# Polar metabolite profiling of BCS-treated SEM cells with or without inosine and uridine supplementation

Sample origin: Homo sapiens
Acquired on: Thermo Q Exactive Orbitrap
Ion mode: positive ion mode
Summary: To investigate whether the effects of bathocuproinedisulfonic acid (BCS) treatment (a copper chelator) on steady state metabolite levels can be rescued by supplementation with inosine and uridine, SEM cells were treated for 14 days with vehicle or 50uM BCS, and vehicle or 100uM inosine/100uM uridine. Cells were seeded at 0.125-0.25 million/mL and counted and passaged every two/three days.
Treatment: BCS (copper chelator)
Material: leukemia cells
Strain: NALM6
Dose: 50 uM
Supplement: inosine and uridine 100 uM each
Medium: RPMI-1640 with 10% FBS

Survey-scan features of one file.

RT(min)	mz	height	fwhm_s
8.97	91.054	1.5e5	39
8.97	155.106	1.3e5	15
8.97	144.138	1.2e5	10
8.97	148.047	8.8e4	9
8.99	399.250	7.1e5	224
8.99	200.164	1.5e5	36
8.99	491.032	1.4e5	15
8.99	256.094	1.3e5	12
8.99	383.038	1.1e5	7
8.99	368.315	8.1e4	6
9.01	212.043	7.1e5	15
9.01	130.046	3.6e5	16
9.01	148.109	3.2e5	29
9.01	298.040	2.1e5	12
9.01	174.128	1.4e5	40
9.03	205.082	6.6e5	30
9.03	302.086	6.4e5	18
9.03	331.066	2.2e5	18
9.03	436.108	1.4e5	21
9.03	622.032	1.2e5	8
9.03	323.097	1.0e5	13
9.05	735.571	2.3e5	73
9.05	214.180	2.1e5	113
9.05	746.604	1.8e5	58
9.05	602.156	1.8e5	14
9.05	277.150	1.8e5	16
9.05	524.105	1.3e5	13
9.05	450.005	9.1e4	9
9.07	461.358	9.3e5	41
9.07	325.043	4.8e5	15
9.07	703.573	2.6e5	79
9.07	119.086	2.3e5	55
9.07	782.567	1.6e5	28
9.07	422.338	1.5e5	13
9.07	426.124	1.5e5	10
9.07	412.389	1.5e5	25
9.07	763.598	1.3e5	9
9.07	380.099	1.1e5	8
9.07	71.939	1.0e5	33
9.07	271.103	1.0e5	17
9.09	130.090	3.0e5	23
9.09	301.053	2.7e5	46
9.09	450.018	2.3e5	16
9.09	158.045	1.1e5	13
9.09	134.081	1.1e5	18
9.11	965.099	2.4e5	14
9.11	422.035	1.8e5	18
9.11	812.612	1.4e5	54
9.11	179.064	1.3e5	32
9.12	320.108	4.8e5	22
9.12	229.199	3.1e5	89
9.12	625.114	2.8e5	15
9.12	168.065	2.2e5	23
9.12	184.090	2.1e5	8
9.12	152.047	1.6e5	31
9.12	112.051	1.2e5	15
9.14	138.055	7.7e5	18
9.14	615.153	5.0e5	13
9.14	324.058	3.4e5	14
9.14	260.053	3.3e5	16
9.14	148.067	3.1e5	40
9.14	462.361	2.5e5	43
9.14	412.089	1.9e5	26
9.14	273.119	1.8e5	12
9.14	445.382	1.5e5	18
9.14	246.060	1.0e5	12
9.14	166.086	9.8e4	13
9.16	630.069	4.8e5	13
9.16	168.075	4.2e5	22
9.16	405.009	2.7e5	14
9.16	732.552	2.7e5	80
9.16	308.097	2.6e5	16
9.16	212.164	2.4e5	186
9.16	261.071	1.3e5	10
9.16	140.034	1.2e5	13
9.18	335.058	3.8e5	17
9.18	166.063	3.0e5	10
9.18	233.113	1.9e5	13
9.18	171.005	1.9e5	13
9.18	72.044	1.6e5	32
9.18	956.133	1.5e5	9
9.18	121.069	1.4e5	10
9.18	123.080	1.3e5	12
9.20	276.118	5.5e5	29
9.20	167.068	1.6e5	10
9.20	746.567	1.3e5	26
9.22	287.087	3.3e5	17
9.22	298.078	2.0e5	13
9.22	184.090	1.8e5	20
9.22	235.056	1.8e5	28
9.22	283.078	1.6e5	78
9.22	133.080	1.5e5	28
9.22	209.154	1.4e5	160
9.22	164.067	1.4e5	13
9.24	255.064	9.5e5	13
9.24	521.068	8.5e5	16
9.24	543.050	2.7e5	9
9.24	490.140	2.4e5	25
9.24	323.060	1.7e5	23
9.24	159.029	1.3e5	25
